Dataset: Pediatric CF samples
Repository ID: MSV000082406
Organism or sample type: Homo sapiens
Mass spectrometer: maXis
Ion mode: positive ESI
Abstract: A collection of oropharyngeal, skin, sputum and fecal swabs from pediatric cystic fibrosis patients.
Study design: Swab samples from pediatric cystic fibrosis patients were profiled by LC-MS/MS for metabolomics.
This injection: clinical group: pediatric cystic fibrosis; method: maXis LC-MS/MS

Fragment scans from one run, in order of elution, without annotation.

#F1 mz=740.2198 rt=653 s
117.0869:56 157.1189:31 175.1294:88 186.1212:21 206.1326:23 215.1606:23 233.1723:91 234.1773:19 244.1634:24 262.2513:54 273.1838:33 291.2129:27 367.2772:18 389.2544:30 425.3116:35 447.2918:29 505.3312:24 544.5068:100 545.5105:23 562.5174:78 563.3736:41 563.5219:43 621.4177:48 679.4532:32 724.5738:98 725.5723:23 737.5103:43 738.5101:23

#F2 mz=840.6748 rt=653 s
180.1764:3 184.0736:5 227.1963:100 228.2004:10 228.2748:3 265.1443:3 271.2232:4 283.2616:4 295.2614:4 309.2736:6 315.2509:4 359.2829:4 365.1362:4 389.2790:3 503.3263:4 523.4219:4 527.4042:9 604.4133:3 617.3621:3 621.4157:4 640.4500:3 784.5594:3 795.5559:3 837.6152:7 838.5350:3 838.5772:4 838.6366:4 840.6747:21

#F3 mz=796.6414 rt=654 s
99.0753:10 117.0872:16 133.0816:6 175.1266:16 184.0702:18 227.1971:100 228.1998:13 233.1728:11 243.2099:7 260.2305:7 291.2122:7 331.2020:5 337.0949:8 365.1342:8 368.2617:7 389.2462:14 429.2806:6 447.2994:13 505.3354:10 563.3729:5 598.5583:5 621.4174:6 679.4579:7 737.4973:14 793.6115:5 794.5453:10 794.6096:9 796.6451:26

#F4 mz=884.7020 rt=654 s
81.0720:5 86.0991:5 87.0330:5 115.0776:6 117.0902:17 157.1192:16 175.1321:7 177.1093:8 183.2064:14 205.1592:5 216.1607:5 227.1973:100 228.2015:22 253.2131:5 255.2308:5 267.1606:5 271.2243:5 283.2600:13 337.2161:5 349.2601:5 417.2191:5 443.3479:5 591.3606:5 679.4586:7 737.5032:5 853.5693:6 881.6967:7 884.7029:49

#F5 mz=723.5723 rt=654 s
113.1244:3 133.0816:4 177.1093:4 184.0763:7 184.1180:4 239.1507:3 249.1484:5 262.2484:6 283.1586:3 283.2599:64 284.2616:15 295.2167:3 301.2133:4 307.2583:5 329.1872:3 350.2365:4 389.2335:4 411.3680:5 439.2814:3 467.8060:3 496.3228:4 584.4842:3 604.9045:4 720.5250:4 720.6495:4 721.5490:22 721.6490:3 723.5722:100

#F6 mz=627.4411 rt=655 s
115.0722:42 117.0879:53 137.0983:34 175.1363:25 233.1723:78 239.1610:36 260.1737:31 275.2068:26 291.2102:62 309.2802:31 317.1687:54 325.1946:99 343.1783:38 345.2088:47 371.2383:62 389.2511:77 400.7892:26 447.2943:100 487.3260:31 505.3287:69 506.3331:25 554.3731:24 563.3775:53 564.3811:36 621.4170:31 622.4188:30 624.4663:59 625.4867:65

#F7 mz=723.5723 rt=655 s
123.0780:3 124.0840:3 149.1333:3 151.1103:3 214.1425:3 215.1759:5 234.1861:3 262.2553:3 271.2715:3 283.2603:55 284.2655:11 307.2604:3 308.2614:5 309.2676:3 310.2760:4 387.2480:3 415.1947:4 425.2739:3 453.3496:3 650.4035:3 719.5334:4 720.5193:8 720.6080:5 721.4276:3 721.4917:5 721.5430:16 721.6382:6 723.5746:100

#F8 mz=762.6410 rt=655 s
81.0639:3 117.0863:5 122.1020:4 133.0833:8 149.0913:3 161.1226:4 177.1048:8 184.0684:20 283.1745:9 283.2597:65 284.2633:4 307.2604:100 308.2677:16 309.2797:15 311.2917:8 323.2542:11 324.2637:8 337.0996:12 338.1107:6 351.2877:6 445.2285:9 463.3832:6 465.3766:5 759.5306:6 759.5873:4 760.5280:8 760.5911:6 762.6458:5

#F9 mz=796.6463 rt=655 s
108.0800:9 117.0861:27 173.1134:8 175.1302:14 184.0690:11 215.1611:7 227.1391:8 227.1983:100 228.2011:12 233.1696:19 234.1771:6 260.2366:8 273.1853:6 291.2115:7 313.1869:7 337.1024:16 338.1083:6 407.2860:6 447.2945:7 483.3780:15 484.3781:9 505.3235:7 506.3250:6 525.8564:6 612.3939:6 737.5085:9 744.8410:7 796.6351:33

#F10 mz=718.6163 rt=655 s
86.0924:4 115.1045:4 123.1105:5 151.1471:5 157.1309:3 183.2023:4 195.1338:4 217.1931:3 239.1444:7 245.2206:4 267.0511:3 275.2022:4 279.2257:4 283.2606:49 284.2643:12 307.2608:100 308.2651:28 309.2747:12 323.2571:8 324.2546:5 337.1017:7 385.2409:3 433.2056:3 443.3315:6 449.2743:3 605.3594:6 715.4655:4 715.5524:4

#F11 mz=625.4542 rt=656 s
115.0727:23 117.0856:41 137.1023:27 157.1194:39 159.1141:22 175.1294:39 215.1599:22 233.1729:34 279.1913:21 291.2126:24 325.1983:42 349.2527:24 380.2487:31 389.2509:68 390.2575:25 409.2616:24 429.2806:27 445.2823:29 447.2897:100 467.3026:23 503.3158:36 505.3289:24 563.3717:36 564.3768:34 619.3978:22 621.4178:69 622.4519:42 623.4675:55

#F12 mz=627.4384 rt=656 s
115.0711:78 117.0852:63 175.1279:100 185.1076:31 186.1153:55 215.1425:30 233.1725:78 305.2053:32 319.1901:26 325.1973:68 345.2010:63 351.7202:25 380.2450:25 387.2384:54 389.2489:49 409.2617:31 445.2713:38 447.2867:73 448.2965:25 483.3803:29 503.3174:54 505.3328:61 561.3585:44 563.3705:50 564.3790:40 621.4195:79 622.4065:26 625.4847:70

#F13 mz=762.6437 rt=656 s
123.1121:5 133.0823:11 157.1453:4 159.0797:4 175.1364:5 183.2076:7 184.0689:14 195.1299:4 226.1412:4 245.2221:4 249.1437:4 283.1734:4 283.2596:44 307.2604:100 308.2641:21 309.2691:4 323.2551:21 324.2628:4 337.1010:12 338.1111:4 445.2278:11 545.4027:5 702.4755:5 759.5637:9 760.5358:6 760.5936:7 760.6572:4 762.6379:5

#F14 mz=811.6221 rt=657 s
109.0906:4 114.1260:4 133.0974:5 137.1319:4 149.1253:5 184.0679:13 203.1919:4 227.1999:4 276.2448:4 307.2563:12 308.2636:14 309.2704:4 311.2729:4 312.2687:5 320.1869:4 337.1026:9 372.2624:6 393.2419:4 399.1248:4 424.3595:5 617.5559:6 635.5952:5 652.5806:6 663.4483:5 672.7792:4 713.5283:4 809.6119:28 811.6246:100

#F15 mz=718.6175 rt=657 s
133.0829:6 137.1233:5 155.1008:3 184.0675:5 191.1765:7 219.1194:3 237.0789:3 245.2285:3 252.9624:3 281.2200:3 283.2617:45 283.3163:4 284.2645:17 307.2601:100 308.2626:18 309.2724:9 323.2549:6 333.2802:3 337.0982:3 363.0928:3 387.2413:5 405.2239:3 464.3336:3 564.3740:3 575.4275:3 715.4789:4 715.5468:6 716.5672:4

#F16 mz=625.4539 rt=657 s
115.0689:47 117.0875:85 166.1230:24 173.1146:29 175.1276:100 186.1208:26 233.1708:84 273.1789:33 313.1963:37 325.1906:30 371.2336:25 380.2399:25 387.2317:31 389.2476:74 409.2684:28 445.2721:35 447.2926:98 448.2959:35 466.2956:26 467.3073:26 505.3294:35 506.3358:26 563.3755:55 564.3692:27 619.3926:32 621.4187:64 622.4542:46 623.4604:43

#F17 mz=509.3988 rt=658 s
121.0901:27 131.1599:31 135.1112:31 149.1291:24 175.0301:28 188.1478:27 227.1368:100 227.1799:28 271.2835:19 276.9548:19 365.1453:30 374.2876:35 408.2882:24 443.3895:17 489.3806:18

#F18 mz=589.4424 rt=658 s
135.1128:4 142.1197:4 151.1049:4 156.1389:5 161.1100:6 164.9224:6 165.1206:4 179.1841:4 189.1233:4 199.1675:6 223.1960:4 239.0989:4 276.1418:5 303.1487:4 303.1874:5 305.1237:4 305.1692:100 305.2423:4 306.1763:17 311.1966:4 319.1830:5 333.2051:6 334.2932:5 399.3987:4 586.4113:6 587.4265:24 587.5581:9 589.4429:42

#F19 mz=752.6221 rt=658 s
115.0696:5 117.0912:6 127.1432:7 227.1965:100 228.1992:16 229.2057:6 233.1077:7 241.1955:5 271.2264:9 282.1903:5 299.1996:5 311.2920:8 312.2953:9 325.2649:5 339.3224:6 359.2693:5 413.3705:5 481.2956:5 510.7348:5 525.3631:6 579.4661:6 685.3018:5 737.5007:5 749.4987:9 749.5453:7 749.6353:5 749.8325:5 752.6137:73

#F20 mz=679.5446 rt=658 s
83.0852:1 95.0823:2 133.0855:2 137.0623:1 139.1063:2 149.0929:3 153.0828:2 173.1064:2 229.1438:2 251.1236:1 267.1195:2 282.7875:2 283.2593:21 284.2638:8 305.2333:2 337.1022:46 338.1063:9 365.1343:100 366.1367:26 367.1384:4 395.1794:2 396.3637:2 399.2139:2 401.2315:2 427.2029:2 676.4965:4 677.5339:5 679.5504:39

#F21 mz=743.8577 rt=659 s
115.0695:30 117.0854:97 157.1192:31 175.1292:51 184.0711:46 186.1212:58 215.1424:45 233.1718:100 262.2528:31 291.2148:38 309.2734:45 389.2485:43 409.2620:36 438.2865:35 447.2873:69 467.3047:34 496.3290:55 505.3329:75 544.5080:62 562.5156:76 563.3749:68 621.4169:54 622.4152:36 679.4578:65 724.5684:92 737.5008:69 741.5311:38 741.5668:35

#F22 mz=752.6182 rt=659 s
99.1101:3 135.1083:3 175.1293:4 177.1094:3 184.0734:6 190.1252:3 227.1246:3 227.1974:100 228.1994:23 229.2061:5 293.2160:3 306.1513:3 312.3004:3 313.2757:3 322.7170:4 339.2883:3 359.2751:4 403.3416:3 425.2712:3 447.2845:3 545.4294:3 592.4935:3 616.4761:3 685.5129:4 691.5294:3 749.5099:3 749.5726:6 752.6134:43

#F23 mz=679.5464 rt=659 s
135.0706:2 149.1277:2 165.0883:2 175.1141:3 227.0276:2 233.1116:4 235.2039:2 251.1585:2 255.1528:2 262.2458:2 267.1204:4 270.2289:2 283.2605:31 284.2666:11 337.1016:47 338.1027:12 361.2257:3 365.1334:100 366.1366:23 368.1434:2 399.2145:3 421.3162:2 510.3345:2 545.4197:2 676.4518:3 676.5222:5 677.5220:22 679.5438:50

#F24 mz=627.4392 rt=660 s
108.0821:21 115.0704:46 117.0854:82 157.1167:20 175.1296:89 186.1209:22 233.1712:59 244.1657:26 273.1863:24 291.2115:26 313.1912:23 331.2076:24 351.2236:22 371.2368:30 380.2419:17 389.2482:78 409.2664:30 438.2838:30 445.2724:27 447.2917:98 467.3006:19 503.3180:25 505.3358:100 506.3372:23 563.3748:85 619.4026:19 621.4149:88 625.4828:28

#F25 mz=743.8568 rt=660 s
115.0710:40 117.0871:73 157.1175:65 175.1284:100 186.1217:61 233.1699:99 234.1733:26 244.1593:42 273.1854:25 291.2171:30 309.2752:77 389.2508:65 407.2970:24 409.2652:31 447.2938:56 496.3240:37 505.3320:64 525.3466:29 544.5115:29 562.5171:41 563.3754:54 621.4178:53 679.4554:59 680.4594:36 724.5655:35 737.4967:59 738.5056:27 741.5449:36

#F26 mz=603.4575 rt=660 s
133.1000:2 137.0137:1 163.1130:2 163.1412:1 186.1195:1 227.2008:1 262.1145:1 297.2428:2 297.2735:3 301.1771:3 315.1556:2 317.1697:10 318.1731:2 319.1848:100 319.3085:1 319.3337:1 320.1876:13 321.2324:3 322.2333:1 365.1336:12 367.1341:1 394.3533:1 412.3595:2 444.3525:1 445.3520:3 601.4418:5 601.4913:2 603.4631:22

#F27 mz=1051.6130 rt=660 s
108.0856:2 135.1124:2 149.0598:2 263.1212:1 277.1404:1 300.8870:2 337.2337:2 453.0271:4 471.0372:2 509.0885:2 511.1081:2 527.1140:2 528.1038:2 569.1602:2 639.1776:1 639.2237:2 640.2388:3 641.2243:1 696.2522:1 696.3080:1 697.2973:2 809.5119:1 828.4034:2 931.6638:1 957.5682:2 1035.7158:2 1049.6022:17 1051.6140:100

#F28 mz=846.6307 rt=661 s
103.0718:7 159.1186:9 163.0739:7 179.1023:7 191.1061:7 216.9034:7 251.1116:7 263.2424:7 280.2043:8 307.2616:17 308.2617:7 315.2908:8 323.2595:26 325.2681:8 349.2070:7 376.2181:7 397.1779:7 453.8354:7 457.3581:9 459.2905:6 503.3977:8 565.4058:11 643.4255:7 777.6053:11 779.5778:11 795.5346:10 844.6266:6 846.6311:100

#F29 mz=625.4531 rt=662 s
99.0755:26 115.0717:18 117.0866:100 157.0976:19 157.1183:39 175.1288:78 186.1195:29 215.1408:34 233.1716:80 313.1928:25 325.1953:30 331.2094:23 380.2438:36 389.2484:72 409.2653:22 438.2858:39 447.2906:82 448.2944:19 467.3006:21 503.3166:24 505.3338:77 506.3363:27 563.3726:61 564.3790:20 619.4030:19 621.4170:74 622.4216:36 623.4628:23

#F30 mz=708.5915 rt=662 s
123.1157:3 124.0530:3 161.1112:3 175.1350:3 177.1227:3 223.0876:2 227.1960:100 228.1985:12 239.1406:3 261.1068:3 283.2060:3 311.2980:7 321.2581:3 337.0990:7 365.1331:94 365.3480:3 366.1419:12 367.1321:6 368.8011:3 371.1004:2 385.2192:3 386.2786:4 413.3300:3 497.4281:2 694.6074:3 705.5291:6 706.5237:4 708.5819:24

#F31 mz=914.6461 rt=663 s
117.0865:19 157.1150:28 159.1308:28 173.1163:15 175.1290:100 200.1116:13 215.1616:18 233.1705:77 290.7368:11 291.2177:34 309.2256:21 310.2189:11 349.2599:25 367.2727:17 407.2893:12 447.3016:12 462.7769:12 541.3953:12 558.4147:11 599.4156:14 649.4063:22 779.5782:16 911.6630:40 911.7370:22 912.1561:22 912.5649:13 912.6659:27 914.6441:62

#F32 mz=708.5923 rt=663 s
89.0561:3 90.9695:3 95.0843:3 99.0398:4 133.0848:3 135.1224:3 151.1043:3 158.9623:3 177.1144:4 207.1438:3 219.0950:3 227.1972:100 228.1983:10 228.2850:3 247.1202:3 285.2681:3 298.2678:3 311.2874:3 312.2967:5 351.2321:3 365.1354:69 366.1381:28 419.2424:6 465.3454:3 562.3821:3 705.4767:4 705.5604:3 708.5886:33

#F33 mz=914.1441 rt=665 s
99.0749:31 115.0717:28 117.0888:23 157.1205:20 159.1341:26 175.1319:44 195.1398:13 203.1301:16 204.1502:20 233.1708:35 261.1638:13 270.7067:13 284.7072:14 287.1824:12 291.2125:27 349.2558:29 395.2778:14 407.3018:15 444.8397:13 581.4117:12 591.3640:16 599.4164:14 644.4590:15 657.4741:13 909.6677:13 911.6600:77 912.1808:36 914.1429:100

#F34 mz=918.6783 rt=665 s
115.0715:22 117.0867:48 157.1183:18 173.1150:17 175.1301:100 215.1418:26 233.1718:80 244.1607:30 291.2176:28 322.2256:20 331.2205:18 389.2437:21 425.3127:20 487.3229:17 503.3807:23 505.3258:23 556.4177:18 563.3718:20 599.4461:19 679.4737:21 737.4963:28 781.4254:21 914.6712:36 915.1500:28 915.6394:27 915.6875:24 916.6136:81 917.1110:64

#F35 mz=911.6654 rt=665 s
87.0395:20 101.0912:17 115.0704:13 117.0856:57 133.0815:16 157.1183:41 175.1323:27 204.1303:16 215.1653:21 233.1740:42 234.1781:20 244.1587:16 261.1652:24 293.2028:15 313.7227:15 314.2216:14 340.2348:14 415.2372:13 435.2961:19 473.8601:13 502.8708:13 533.3358:13 599.4276:15 600.4355:15 908.6938:17 909.6348:33 910.1208:18 911.6756:100

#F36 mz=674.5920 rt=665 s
95.0821:4 133.0872:6 157.1210:8 239.1422:4 263.2361:7 283.2618:100 284.2638:10 307.2268:5 307.2614:64 307.3533:5 308.2671:19 309.2805:6 311.2707:4 323.2585:14 333.1842:4 337.1054:12 365.1340:14 367.3490:6 377.3248:4 391.2488:23 392.2528:7 438.4085:4 599.4484:4 608.4089:4 629.0913:5 629.4311:4 671.5367:8 672.5277:9

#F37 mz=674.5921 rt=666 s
95.0829:11 133.0832:6 135.1131:5 151.1075:5 173.1288:5 195.1240:8 209.1522:5 245.2222:6 283.2591:100 284.2642:11 307.2188:6 307.2611:87 308.2695:10 309.2711:29 310.2807:8 323.2553:14 324.2605:5 365.1347:43 367.3503:7 377.3265:9 389.2216:6 389.2557:7 391.2424:24 392.2495:9 417.3375:5 603.4919:6 671.5356:13 672.4854:10

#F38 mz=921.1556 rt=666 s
101.0917:21 115.0726:41 117.0868:52 157.1171:44 159.1351:21 175.1302:100 186.1204:20 215.1384:33 215.1610:25 233.1701:86 234.1794:26 291.2140:50 302.7127:22 328.7488:26 367.2582:23 389.2481:28 407.2981:42 447.2984:29 465.3390:22 483.3548:21 505.3285:24 621.4293:19 680.4584:29 737.4919:47 797.5163:19 905.6658:20 917.1190:20 917.6332:33

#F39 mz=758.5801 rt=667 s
87.0387:4 108.0794:5 125.0956:4 158.9572:4 166.1254:5 184.0737:14 191.0707:4 193.0936:5 209.1118:4 227.2391:5 243.1183:4 283.1682:6 283.2597:13 307.2638:16 309.2729:4 323.2553:27 324.2541:6 339.2444:4 427.2815:4 445.2273:11 471.3105:5 533.3690:4 563.3792:4 639.4901:5 755.5594:13 756.5067:6 756.5900:7 758.5792:100

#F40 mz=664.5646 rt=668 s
100.0835:7 117.0903:11 123.0393:5 201.1570:6 226.9515:12 227.1965:100 228.1976:7 228.2169:7 247.1639:6 308.3281:6 311.2937:12 325.1914:22 337.1056:6 345.2464:5 349.2686:6 353.0589:6 365.1353:31 366.1364:5 377.2357:11 385.2270:8 467.3165:6 497.3834:5 593.4478:6 661.4297:7 661.5040:15 662.4517:5 662.5042:13 664.5565:35

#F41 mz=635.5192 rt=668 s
95.0831:3 137.0913:3 214.0917:3 221.0932:3 225.1063:4 235.1303:3 276.2326:4 281.2369:5 281.2909:4 282.2504:4 283.2119:3 283.2589:44 284.2635:18 285.2675:4 299.2380:4 318.2228:3 325.1954:15 337.1035:13 348.2226:4 365.1343:4 395.3770:6 409.2758:4 503.3085:4 621.4647:3 631.3561:4 632.4979:4 633.5129:17 635.5164:100

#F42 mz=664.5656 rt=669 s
98.0601:3 127.1449:3 131.0661:3 133.0784:3 215.1428:3 227.1391:3 227.1971:100 228.2002:18 269.2126:3 272.2583:3 283.2691:3 311.2950:4 325.1974:6 326.1999:5 337.1263:3 349.2394:3 365.1351:28 366.1438:4 375.2042:3 385.2326:5 385.2696:3 464.3763:4 528.4399:3 594.4487:3 661.4628:5 661.5215:3 662.4871:3 662.5351:4

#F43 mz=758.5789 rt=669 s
86.0899:5 135.1123:5 184.0696:30 187.1390:5 227.1987:8 228.2030:10 229.2030:8 234.1689:4 279.2248:6 283.2546:13 291.2139:6 307.2618:19 309.2749:5 323.2571:26 337.1105:5 445.2296:22 446.2314:10 448.2995:5 473.2783:5 496.3329:5 524.1869:5 593.4568:5 754.6085:7 755.5037:9 755.5845:6 756.5651:5 756.5930:5 758.5833:100

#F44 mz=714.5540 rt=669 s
117.0875:4 153.0866:4 165.1589:4 201.1128:3 211.1446:4 215.1745:6 227.1967:6 233.1169:7 237.1763:4 245.2212:5 295.1180:4 307.2595:38 309.2712:4 323.2543:32 324.2589:9 363.1753:4 403.2484:8 421.3508:4 429.2551:4 431.2728:5 645.4384:7 647.4501:5 710.5856:3 711.5219:8 711.5797:8 712.1243:3 712.5698:5 714.5507:100

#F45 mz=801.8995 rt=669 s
115.0714:40 117.0873:73 157.1160:32 175.1269:65 215.1435:39 233.1694:100 291.2112:26 342.9168:40 360.9555:30 371.2364:38 389.2642:36 438.2743:29 443.3625:26 447.2916:37 463.8209:28 505.3311:57 563.3705:27 564.3798:35 621.4308:31 679.4599:30 795.5444:47 796.5479:33 797.6522:43 797.9215:31 798.5389:27 798.6577:86 799.5219:33 799.6139:62

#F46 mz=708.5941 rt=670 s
87.0416:2 151.1461:1 153.0839:1 157.1189:1 171.1106:1 177.1113:1 177.1504:1 197.1321:1 221.1406:1 223.1438:1 227.1965:100 227.2378:3 228.1679:1 228.1988:12 228.2855:1 229.2050:1 295.2552:1 311.2882:6 337.1064:1 365.1316:35 366.1362:13 465.3199:1 470.3968:1 561.3621:2 579.4198:1 704.7996:1 705.5186:2 706.5115:2

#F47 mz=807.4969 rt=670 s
99.0746:1 133.0817:3 184.0732:1 291.2670:1 307.2584:6 309.2745:2 323.2479:3 327.1939:2 337.1007:40 338.0998:4 339.1158:2 381.2608:7 382.2604:2 492.5586:1 493.3820:100 494.3839:22 495.3996:4 505.3503:2 748.5830:2 749.6052:1 803.2178:2 803.6253:2 803.8813:1 804.2372:2 804.5584:2 804.6243:2 805.5562:2 805.6458:2

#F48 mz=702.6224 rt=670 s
162.1281:4 209.1516:6 225.1460:4 227.1969:5 235.0926:5 261.1409:4 307.2653:8 309.1258:4 309.2346:5 309.2766:100 310.2790:21 311.2527:6 311.2904:11 359.2203:4 365.1293:14 401.2210:4 419.2345:7 443.3456:7 493.3841:9 623.5586:4 663.6013:4 671.3804:4 686.5836:4 699.4896:5 699.5649:6 700.4730:4 700.5499:6 702.6138:7

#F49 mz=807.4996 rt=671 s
309.2751:1 325.2690:2 337.1012:33 338.1051:9 381.2569:3 493.3842:100 494.3865:30 495.3907:4 803.5757:1

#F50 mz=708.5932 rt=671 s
89.0799:1 133.0827:2 183.2073:2 224.8764:1 227.1977:100 228.2000:12 228.2697:1 229.2043:2 239.1414:2 271.2250:4 283.2704:2 284.2625:1 289.1895:2 291.2274:1 311.2898:2 312.2853:2 365.1331:31 366.1366:7 367.1419:2 397.2446:1 427.2469:1 427.2750:1 643.4545:1 705.4779:1 705.5284:2

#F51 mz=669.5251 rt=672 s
83.0575:3 141.0812:2 175.0903:3 175.1298:4 203.0993:2 227.1982:9 228.2177:4 229.2030:2 229.2275:2 261.2202:3 309.2716:4 317.1733:2 323.2560:8 325.1967:10 326.1989:4 337.0995:2 365.1346:13 383.2135:6 385.1869:2 385.2283:6 387.2373:4 388.2558:2 389.2365:3 397.2781:2 666.5792:6 667.4995:10 667.5657:5 669.5220:100
